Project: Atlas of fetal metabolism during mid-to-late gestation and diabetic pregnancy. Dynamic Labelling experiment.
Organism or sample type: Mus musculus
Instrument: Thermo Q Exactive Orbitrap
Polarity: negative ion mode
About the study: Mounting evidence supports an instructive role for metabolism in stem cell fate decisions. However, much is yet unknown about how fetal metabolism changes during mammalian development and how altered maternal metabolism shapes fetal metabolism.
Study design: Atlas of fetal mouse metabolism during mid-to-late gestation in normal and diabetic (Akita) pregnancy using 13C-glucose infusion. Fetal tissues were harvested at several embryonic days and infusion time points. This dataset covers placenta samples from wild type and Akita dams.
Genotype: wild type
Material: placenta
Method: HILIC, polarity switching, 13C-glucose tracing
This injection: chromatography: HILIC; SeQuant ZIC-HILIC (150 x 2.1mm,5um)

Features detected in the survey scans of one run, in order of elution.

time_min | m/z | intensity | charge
9.69 | 254.990 | 2.5e4 | -
9.69 | 364.081 | 2.4e4 | -
9.75 | 296.007 | 2.2e5 | -
9.75 | 132.029 | 2.1e5 | -
9.75 | 234.913 | 2.1e5 | -
9.75 | 536.067 | 1.8e5 | 1
9.75 | 175.035 | 9.1e4 | -
9.75 | 271.999 | 8.2e4 | -
9.75 | 402.079 | 7.7e4 | -
9.75 | 393.007 | 4.3e4 | -
9.75 | 330.022 | 4.0e4 | -
9.75 | 318.999 | 3.9e4 | -
9.75 | 176.038 | 3.6e4 | -
9.75 | 467.043 | 3.4e4 | -
9.75 | 200.942 | 3.3e4 | -
9.75 | 275.009 | 3.1e4 | -
9.75 | 125.023 | 2.5e4 | -
9.80 | 336.999 | 1.9e5 | 1
9.80 | 356.998 | 1.6e5 | 1
9.80 | 323.080 | 1.5e5 | 1
9.80 | 378.980 | 1.3e5 | 1
9.80 | 272.882 | 1.2e5 | -
9.80 | 252.923 | 1.2e5 | -
9.80 | 519.050 | 1.2e5 | 1
9.80 | 469.043 | 9.5e4 | -
9.80 | 523.055 | 9.0e4 | -
9.80 | 246.061 | 8.7e4 | -
9.80 | 685.108 | 8.6e4 | -
9.80 | 304.060 | 8.3e4 | -
9.80 | 312.890 | 8.1e4 | -
9.80 | 416.964 | 6.8e4 | -
9.80 | 414.976 | 6.6e4 | -
9.80 | 306.075 | 6.4e4 | -
9.80 | 195.905 | 6.0e4 | -
9.80 | 158.081 | 5.9e4 | -
9.80 | 545.038 | 5.6e4 | -
9.80 | 160.961 | 4.5e4 | -
9.80 | 294.880 | 4.0e4 | -
9.80 | 272.088 | 3.9e4 | -
9.80 | 567.020 | 3.4e4 | -
